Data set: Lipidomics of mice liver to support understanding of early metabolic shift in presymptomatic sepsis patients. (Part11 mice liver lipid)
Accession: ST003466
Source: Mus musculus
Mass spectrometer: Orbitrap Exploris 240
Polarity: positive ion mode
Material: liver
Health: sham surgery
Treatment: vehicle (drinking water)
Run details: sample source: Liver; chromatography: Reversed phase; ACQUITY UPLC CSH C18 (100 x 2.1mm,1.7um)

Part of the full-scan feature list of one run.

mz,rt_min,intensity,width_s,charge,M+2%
783.799,13.34,5.6e5,6,-,-
800.255,13.34,5.5e5,5,-,-
788.692,13.34,5.3e5,9,-,-
790.138,13.34,4.8e5,6,3,-
758.003,13.34,4.7e5,6,-,-
795.839,13.34,4.6e5,3,-,-
973.720,13.34,4.5e5,7,-,-
974.126,13.34,4.5e5,6,-,-
962.514,13.34,4.4e5,6,-,-
962.316,13.34,4.4e5,4,-,-
803.144,13.34,4.2e5,5,-,-
751.446,13.34,4.1e5,8,-,-
804.929,13.34,4.1e5,7,-,-
644.598,13.34,4.1e5,3,-,-
856.007,13.34,4.0e5,3,-,-
848.510,13.34,3.8e5,7,-,-
857.636,13.34,3.6e5,7,-,-
864.643,13.34,3.6e5,10,-,-
801.218,13.34,3.3e5,4,-,-
775.794,13.34,3.3e5,5,-,-
870.514,13.34,3.1e5,5,-,-
874.142,13.34,3.1e5,7,-,-
1053.533,13.34,2.4e5,5,-,-
610.540,13.35,1.2e6,4,1,-
746.552,13.35,6.1e5,5,-,-
769.233,13.35,5.7e5,7,-,-
605.585,13.35,5.3e5,3,-,-
686.572,13.35,5.2e5,3,-,-
793.475,13.35,5.0e5,5,-,-
769.124,13.35,5.0e5,3,-,-
809.597,13.35,4.7e5,5,-,-
809.818,13.35,4.6e5,5,-,-
827.496,13.35,4.5e5,5,-,-
626.514,13.35,4.5e5,3,-,-
777.241,13.35,4.3e5,8,-,-
691.529,13.35,4.2e5,4,-,-
809.707,13.35,4.0e5,6,3,-
795.365,13.35,4.0e5,5,-,-
1213.147,13.35,3.9e5,5,-,-
804.712,13.35,3.4e5,6,-,-
610.625,13.35,3.2e5,9,-,-
785.136,13.35,2.7e5,6,-,-
565.567,13.36,1.1e6,7,1,-
817.603,13.36,7.0e5,9,-,-
817.725,13.36,6.2e5,9,-,-
1212.896,13.36,5.7e5,4,-,-
950.705,13.36,5.6e5,7,-,-
909.239,13.36,5.0e5,4,-,-
814.943,13.36,5.0e5,4,-,-
798.257,13.36,4.9e5,3,-,-
798.368,13.36,4.4e5,6,-,-
877.771,13.36,4.2e5,5,-,-
770.789,13.36,4.2e5,5,-,-
837.495,13.36,4.0e5,10,-,-
824.735,13.36,3.8e5,5,-,-
868.638,13.36,3.7e5,5,-,-
692.527,13.36,3.6e5,6,-,-
814.776,13.36,3.0e5,8,-,-
908.669,13.36,2.9e5,7,-,-
282.905,13.36,2.5e5,20,-,-
751.334,13.36,2.1e5,3,-,-
638.656,13.37,8.2e5,8,1,-
985.731,13.37,6.0e5,4,-,-
908.238,13.37,5.4e5,3,-,-
824.609,13.37,4.9e5,6,-,-
973.924,13.37,4.6e5,6,-,-
1241.919,13.37,4.5e5,5,-,-
791.585,13.37,4.4e5,6,3,-
764.345,13.37,4.4e5,5,-,-
1227.658,13.37,4.1e5,5,-,-
603.496,13.37,3.5e5,3,-,-
986.135,13.37,3.3e5,6,-,-
850.249,13.37,3.2e5,6,-,-
817.483,13.37,3.0e5,5,-,-
846.746,13.37,2.9e5,5,-,-
780.467,13.37,2.9e5,7,-,-
985.332,13.37,2.6e5,7,-,-
1100.267,13.38,1.3e6,5,1,100
772.580,13.38,1.1e6,12,1,-
802.632,13.38,8.9e5,6,1,-
830.609,13.38,8.6e5,17,1,-
775.573,13.38,7.3e5,8,-,-
1072.234,13.38,6.4e5,5,1,97
795.032,13.38,3.8e5,3,-,-
822.718,13.38,3.8e5,5,-,-
717.539,13.38,3.7e5,7,-,-
833.617,13.38,3.4e5,6,2,-
777.132,13.38,3.1e5,6,-,-
1067.793,13.38,3.1e5,3,-,-
759.227,13.38,3.0e5,7,-,-
1227.405,13.38,3.0e5,4,-,-
1242.170,13.38,2.8e5,6,-,-
764.230,13.38,2.7e5,5,-,-
717.681,13.38,2.6e5,5,-,-
1135.254,13.39,1.2e6,7,-,-
840.650,13.39,7.1e5,5,1,-
748.621,13.39,6.6e5,5,1,-
1138.251,13.39,5.9e5,5,-,-
690.603,13.39,4.8e5,7,-,-
1020.758,13.39,4.7e5,5,-,-
